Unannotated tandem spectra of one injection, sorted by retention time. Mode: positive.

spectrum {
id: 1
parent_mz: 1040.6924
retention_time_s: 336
{"mz": 227.1608, "int": 223}
{"mz": 328.1779, "int": 168}
{"mz": 356.2348, "int": 682}
{"mz": 357.2377, "int": 122}
{"mz": 441.2657, "int": 480}
{"mz": 459.2754, "int": 112}
{"mz": 469.3239, "int": 1000}
{"mz": 470.3267, "int": 274}
{"mz": 582.4095, "int": 696}
{"mz": 583.4146, "int": 246}
{"mz": 681.4809, "int": 386}
{"mz": 682.4827, "int": 145}
{"mz": 685.4501, "int": 757}
{"mz": 686.4533, "int": 280}
}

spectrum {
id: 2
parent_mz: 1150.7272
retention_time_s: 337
{"mz": 441.2618, "int": 6}
{"mz": 596.4271, "int": 7}
{"mz": 759.4803, "int": 7}
{"mz": 781.4713, "int": 39}
{"mz": 782.4717, "int": 23}
{"mz": 832.5060, "int": 51}
{"mz": 833.5186, "int": 17}
{"mz": 834.5057, "int": 6}
{"mz": 1150.7277, "int": 1000}
}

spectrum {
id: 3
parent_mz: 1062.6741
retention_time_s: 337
{"mz": 231.0644, "int": 12}
{"mz": 302.1079, "int": 11}
{"mz": 417.1378, "int": 21}
{"mz": 418.1438, "int": 7}
{"mz": 469.3229, "int": 8}
{"mz": 530.2275, "int": 12}
{"mz": 582.4134, "int": 7}
{"mz": 583.4122, "int": 9}
{"mz": 707.4334, "int": 37}
{"mz": 708.4348, "int": 15}
{"mz": 818.4933, "int": 25}
{"mz": 819.5006, "int": 15}
{"mz": 949.5817, "int": 13}
{"mz": 1062.6742, "int": 1000}
}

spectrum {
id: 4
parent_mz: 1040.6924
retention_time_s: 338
{"mz": 227.1607, "int": 230}
{"mz": 328.1776, "int": 152}
{"mz": 356.2352, "int": 704}
{"mz": 357.2392, "int": 136}
{"mz": 441.2663, "int": 517}
{"mz": 459.2758, "int": 132}
{"mz": 469.3232, "int": 1000}
{"mz": 470.3259, "int": 286}
{"mz": 582.4102, "int": 770}
{"mz": 583.4142, "int": 243}
{"mz": 681.4806, "int": 407}
{"mz": 682.4838, "int": 164}
{"mz": 685.4506, "int": 750}
{"mz": 686.4545, "int": 265}
}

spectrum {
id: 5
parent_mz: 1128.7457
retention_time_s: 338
{"mz": 227.1606, "int": 243}
{"mz": 328.1754, "int": 174}
{"mz": 370.2515, "int": 613}
{"mz": 371.2541, "int": 140}
{"mz": 441.2676, "int": 591}
{"mz": 442.2702, "int": 148}
{"mz": 483.3395, "int": 1000}
{"mz": 484.3422, "int": 281}
{"mz": 596.4253, "int": 838}
{"mz": 597.4300, "int": 329}
{"mz": 695.4972, "int": 548}
{"mz": 696.5027, "int": 197}
{"mz": 759.4875, "int": 788}
{"mz": 760.4897, "int": 279}
}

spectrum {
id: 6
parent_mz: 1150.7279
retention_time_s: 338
{"mz": 441.2608, "int": 16}
{"mz": 484.3478, "int": 8}
{"mz": 539.8168, "int": 8}
{"mz": 781.4764, "int": 51}
{"mz": 782.4775, "int": 24}
{"mz": 783.4806, "int": 13}
{"mz": 832.5070, "int": 50}
{"mz": 833.5130, "int": 20}
{"mz": 1107.6396, "int": 10}
{"mz": 1150.7279, "int": 1000}
}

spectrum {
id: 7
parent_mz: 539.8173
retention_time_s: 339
{"mz": 86.0701, "int": 142}
{"mz": 362.1945, "int": 403}
{"mz": 372.7297, "int": 154}
{"mz": 381.7312, "int": 833}
{"mz": 382.2313, "int": 187}
{"mz": 417.7223, "int": 550}
{"mz": 418.2243, "int": 282}
{"mz": 426.7297, "int": 255}
{"mz": 474.2683, "int": 247}
{"mz": 483.2738, "int": 864}
{"mz": 483.7763, "int": 708}
{"mz": 484.2766, "int": 231}
{"mz": 497.2759, "int": 150}
{"mz": 539.8171, "int": 1000}
}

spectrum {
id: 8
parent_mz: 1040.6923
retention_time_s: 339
{"mz": 227.1608, "int": 264}
{"mz": 328.1780, "int": 162}
{"mz": 356.2354, "int": 745}
{"mz": 357.2391, "int": 147}
{"mz": 441.2655, "int": 496}
{"mz": 459.2772, "int": 125}
{"mz": 469.3235, "int": 1000}
{"mz": 470.3271, "int": 263}
{"mz": 582.4103, "int": 689}
{"mz": 583.4132, "int": 231}
{"mz": 681.4802, "int": 360}
{"mz": 682.4837, "int": 151}
{"mz": 685.4503, "int": 694}
{"mz": 686.4534, "int": 267}
}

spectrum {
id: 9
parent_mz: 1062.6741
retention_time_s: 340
{"mz": 356.2329, "int": 7}
{"mz": 417.1382, "int": 7}
{"mz": 469.3226, "int": 12}
{"mz": 582.4108, "int": 7}
{"mz": 681.4813, "int": 7}
{"mz": 685.4525, "int": 9}
{"mz": 686.4484, "int": 6}
{"mz": 707.4333, "int": 43}
{"mz": 708.4351, "int": 13}
{"mz": 818.4888, "int": 33}
{"mz": 819.4978, "int": 12}
{"mz": 949.5880, "int": 18}
{"mz": 1060.6586, "int": 15}
{"mz": 1062.6740, "int": 1000}
}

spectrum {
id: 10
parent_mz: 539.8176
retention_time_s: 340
{"mz": 86.0687, "int": 163}
{"mz": 362.1938, "int": 304}
{"mz": 362.6955, "int": 177}
{"mz": 372.7255, "int": 177}
{"mz": 381.7319, "int": 530}
{"mz": 382.2305, "int": 222}
{"mz": 417.7238, "int": 476}
{"mz": 418.2256, "int": 271}
{"mz": 426.7309, "int": 138}
{"mz": 483.2744, "int": 697}
{"mz": 483.7765, "int": 368}
{"mz": 484.2793, "int": 156}
{"mz": 497.2765, "int": 389}
{"mz": 539.8156, "int": 1000}
}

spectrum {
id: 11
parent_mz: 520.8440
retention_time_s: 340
{"mz": 84.0175, "int": 130}
{"mz": 86.0696, "int": 258}
{"mz": 132.0802, "int": 192}
{"mz": 199.1637, "int": 136}
{"mz": 201.1069, "int": 134}
{"mz": 226.2033, "int": 234}
{"mz": 227.1603, "int": 273}
{"mz": 229.1047, "int": 129}
{"mz": 328.1774, "int": 137}
{"mz": 328.2385, "int": 164}
{"mz": 356.2344, "int": 380}
{"mz": 441.2673, "int": 140}
{"mz": 469.3224, "int": 195}
{"mz": 519.2581, "int": 1000}
}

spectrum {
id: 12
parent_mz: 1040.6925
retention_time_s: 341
{"mz": 227.1611, "int": 271}
{"mz": 328.1786, "int": 173}
{"mz": 356.2349, "int": 784}
{"mz": 357.2384, "int": 161}
{"mz": 441.2663, "int": 557}
{"mz": 442.2700, "int": 127}
{"mz": 469.3235, "int": 1000}
{"mz": 470.3269, "int": 266}
{"mz": 582.4102, "int": 698}
{"mz": 583.4135, "int": 255}
{"mz": 681.4802, "int": 349}
{"mz": 682.4827, "int": 133}
{"mz": 685.4503, "int": 670}
{"mz": 686.4537, "int": 261}
}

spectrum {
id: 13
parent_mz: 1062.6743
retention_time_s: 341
{"mz": 231.0644, "int": 7}
{"mz": 417.1330, "int": 8}
{"mz": 463.2453, "int": 9}
{"mz": 469.3214, "int": 7}
{"mz": 685.4454, "int": 6}
{"mz": 707.4362, "int": 48}
{"mz": 708.4376, "int": 20}
{"mz": 818.4899, "int": 37}
{"mz": 819.4929, "int": 25}
{"mz": 836.4795, "int": 8}
{"mz": 949.5865, "int": 22}
{"mz": 950.5888, "int": 8}
{"mz": 1060.6539, "int": 29}
{"mz": 1062.6738, "int": 1000}
}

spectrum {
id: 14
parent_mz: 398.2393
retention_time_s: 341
{"mz": 283.2492, "int": 87}
{"mz": 287.1129, "int": 21}
{"mz": 298.2713, "int": 21}
{"mz": 398.2381, "int": 1000}
}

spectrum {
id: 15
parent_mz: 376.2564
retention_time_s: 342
{"mz": 86.0342, "int": 155}
{"mz": 115.0308, "int": 54}
{"mz": 117.0460, "int": 235}
{"mz": 118.0483, "int": 50}
{"mz": 119.0620, "int": 597}
{"mz": 120.0638, "int": 107}
{"mz": 131.0631, "int": 177}
{"mz": 145.0805, "int": 1000}
{"mz": 146.0829, "int": 121}
{"mz": 157.0808, "int": 42}
{"mz": 159.0971, "int": 559}
{"mz": 160.1036, "int": 65}
{"mz": 185.1145, "int": 96}
{"mz": 376.2560, "int": 84}
}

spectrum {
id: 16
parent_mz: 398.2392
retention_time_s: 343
{"mz": 109.0789, "int": 17}
{"mz": 283.2499, "int": 30}
{"mz": 398.2382, "int": 1000}
}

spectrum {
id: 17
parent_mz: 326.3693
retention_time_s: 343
{"mz": 120.0592, "int": 6}
{"mz": 184.1884, "int": 25}
{"mz": 186.2037, "int": 253}
{"mz": 187.2082, "int": 51}
{"mz": 188.2102, "int": 5}
{"mz": 326.3683, "int": 1000}
}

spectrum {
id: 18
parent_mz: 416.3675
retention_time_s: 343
{"mz": 70.0360, "int": 23}
{"mz": 88.0495, "int": 52}
{"mz": 95.0602, "int": 25}
{"mz": 109.0778, "int": 18}
{"mz": 114.0685, "int": 49}
{"mz": 132.0797, "int": 841}
{"mz": 133.0824, "int": 67}
{"mz": 150.0908, "int": 65}
{"mz": 251.0324, "int": 19}
{"mz": 283.2509, "int": 50}
{"mz": 311.2848, "int": 1000}
{"mz": 312.2883, "int": 277}
{"mz": 313.2877, "int": 26}
{"mz": 416.3674, "int": 211}
}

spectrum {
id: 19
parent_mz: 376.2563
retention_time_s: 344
{"mz": 86.0336, "int": 128}
{"mz": 115.0306, "int": 55}
{"mz": 117.0467, "int": 357}
{"mz": 118.0505, "int": 60}
{"mz": 119.0617, "int": 899}
{"mz": 120.0620, "int": 125}
{"mz": 131.0624, "int": 193}
{"mz": 145.0803, "int": 1000}
{"mz": 146.0845, "int": 124}
{"mz": 159.0967, "int": 449}
{"mz": 160.1001, "int": 95}
{"mz": 171.0984, "int": 56}
{"mz": 185.1147, "int": 49}
{"mz": 376.2531, "int": 100}
}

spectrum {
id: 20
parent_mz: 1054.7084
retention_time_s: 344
{"mz": 227.1616, "int": 239}
{"mz": 328.1780, "int": 161}
{"mz": 370.2518, "int": 673}
{"mz": 371.2544, "int": 151}
{"mz": 441.2656, "int": 496}
{"mz": 442.2686, "int": 132}
{"mz": 483.3391, "int": 1000}
{"mz": 484.3436, "int": 262}
{"mz": 596.4268, "int": 745}
{"mz": 597.4299, "int": 275}
{"mz": 685.4503, "int": 777}
{"mz": 686.4534, "int": 336}
{"mz": 695.4974, "int": 408}
{"mz": 696.4998, "int": 186}
}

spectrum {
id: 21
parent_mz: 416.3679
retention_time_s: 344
{"mz": 70.0360, "int": 16}
{"mz": 85.0746, "int": 13}
{"mz": 88.0485, "int": 60}
{"mz": 114.0676, "int": 144}
{"mz": 132.0795, "int": 792}
{"mz": 133.0827, "int": 50}
{"mz": 150.0917, "int": 52}
{"mz": 251.0369, "int": 22}
{"mz": 283.2503, "int": 24}
{"mz": 297.2695, "int": 29}
{"mz": 311.2845, "int": 1000}
{"mz": 312.2882, "int": 254}
{"mz": 313.2875, "int": 26}
{"mz": 416.3640, "int": 162}
}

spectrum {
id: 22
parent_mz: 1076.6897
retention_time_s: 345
{"mz": 483.3397, "int": 8}
{"mz": 596.4211, "int": 5}
{"mz": 685.4528, "int": 9}
{"mz": 707.4327, "int": 45}
{"mz": 708.4357, "int": 15}
{"mz": 832.5075, "int": 34}
{"mz": 833.5120, "int": 14}
{"mz": 963.6073, "int": 14}
{"mz": 964.6035, "int": 8}
{"mz": 1076.6896, "int": 1000}
}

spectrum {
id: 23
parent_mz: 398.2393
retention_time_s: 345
{"mz": 209.0647, "int": 80}
{"mz": 283.2531, "int": 122}
{"mz": 297.2671, "int": 93}
{"mz": 398.2397, "int": 1000}
}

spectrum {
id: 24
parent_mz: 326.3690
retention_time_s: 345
{"mz": 76.9767, "int": 8}
{"mz": 120.0562, "int": 8}
{"mz": 184.1878, "int": 35}
{"mz": 186.2044, "int": 333}
{"mz": 187.2083, "int": 31}
{"mz": 326.3686, "int": 1000}
}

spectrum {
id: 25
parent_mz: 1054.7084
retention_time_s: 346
{"mz": 227.1608, "int": 236}
{"mz": 328.1773, "int": 148}
{"mz": 370.2520, "int": 647}
{"mz": 371.2553, "int": 135}
{"mz": 441.2661, "int": 521}
{"mz": 459.2771, "int": 126}
{"mz": 483.3398, "int": 1000}
{"mz": 484.3430, "int": 269}
{"mz": 596.4266, "int": 744}
{"mz": 597.4299, "int": 263}
{"mz": 685.4509, "int": 801}
{"mz": 686.4538, "int": 307}
{"mz": 695.4969, "int": 408}
{"mz": 696.5004, "int": 176}
}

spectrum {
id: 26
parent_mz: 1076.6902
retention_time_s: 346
{"mz": 441.2639, "int": 5}
{"mz": 483.3405, "int": 7}
{"mz": 484.3414, "int": 6}
{"mz": 596.4255, "int": 5}
{"mz": 685.4505, "int": 9}
{"mz": 686.4557, "int": 7}
{"mz": 707.4324, "int": 43}
{"mz": 708.4369, "int": 18}
{"mz": 832.5092, "int": 33}
{"mz": 833.5148, "int": 15}
{"mz": 963.6053, "int": 12}
{"mz": 964.6091, "int": 6}
{"mz": 1074.6777, "int": 7}
{"mz": 1076.6896, "int": 1000}
}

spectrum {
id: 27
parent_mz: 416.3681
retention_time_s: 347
{"mz": 83.0599, "int": 16}
{"mz": 84.0528, "int": 26}
{"mz": 88.0484, "int": 48}
{"mz": 114.0671, "int": 104}
{"mz": 119.0631, "int": 25}
{"mz": 132.0798, "int": 773}
{"mz": 133.0841, "int": 51}
{"mz": 150.0918, "int": 88}
{"mz": 283.2532, "int": 19}
{"mz": 297.2679, "int": 24}
{"mz": 311.2845, "int": 1000}
{"mz": 312.2859, "int": 304}
{"mz": 313.2881, "int": 46}
{"mz": 416.3675, "int": 212}
}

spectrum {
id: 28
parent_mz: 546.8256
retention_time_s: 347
{"mz": 86.0686, "int": 125}
{"mz": 362.1948, "int": 336}
{"mz": 362.6932, "int": 95}
{"mz": 379.7353, "int": 90}
{"mz": 388.7410, "int": 334}
{"mz": 389.2398, "int": 304}
{"mz": 424.7320, "int": 434}
{"mz": 425.2343, "int": 257}
{"mz": 434.2397, "int": 99}
{"mz": 481.2756, "int": 147}
{"mz": 481.7793, "int": 96}
{"mz": 490.2816, "int": 862}
{"mz": 490.7831, "int": 459}
{"mz": 546.8237, "int": 1000}
}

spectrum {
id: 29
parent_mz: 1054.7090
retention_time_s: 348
{"mz": 227.1611, "int": 273}
{"mz": 328.1774, "int": 161}
{"mz": 370.2517, "int": 716}
{"mz": 371.2553, "int": 138}
{"mz": 441.2657, "int": 529}
{"mz": 442.2700, "int": 134}
{"mz": 483.3398, "int": 1000}
{"mz": 484.3426, "int": 292}
{"mz": 596.4260, "int": 747}
{"mz": 597.4296, "int": 272}
{"mz": 685.4509, "int": 774}
{"mz": 686.4538, "int": 290}
{"mz": 695.4974, "int": 387}
{"mz": 696.5000, "int": 158}
}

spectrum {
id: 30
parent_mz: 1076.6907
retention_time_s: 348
{"mz": 483.3363, "int": 7}
{"mz": 596.4331, "int": 6}
{"mz": 685.4525, "int": 7}
{"mz": 707.4346, "int": 52}
{"mz": 708.4359, "int": 18}
{"mz": 832.5052, "int": 47}
{"mz": 833.5108, "int": 14}
{"mz": 834.5148, "int": 6}
{"mz": 836.4866, "int": 6}
{"mz": 963.6078, "int": 20}
{"mz": 964.6098, "int": 7}
{"mz": 1074.6720, "int": 34}
{"mz": 1076.6896, "int": 1000}
}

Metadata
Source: Staphylococcus sp.
MS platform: impact HD
Study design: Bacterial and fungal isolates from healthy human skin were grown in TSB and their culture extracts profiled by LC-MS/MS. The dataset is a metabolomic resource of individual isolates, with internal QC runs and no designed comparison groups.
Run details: setting: human skin isolate; material: culture extract of skin isolate; extract: SPE HLB, 100% MeOH elution; medium: TSB
Title: Human Skin Microbiome Isolates
Keywords: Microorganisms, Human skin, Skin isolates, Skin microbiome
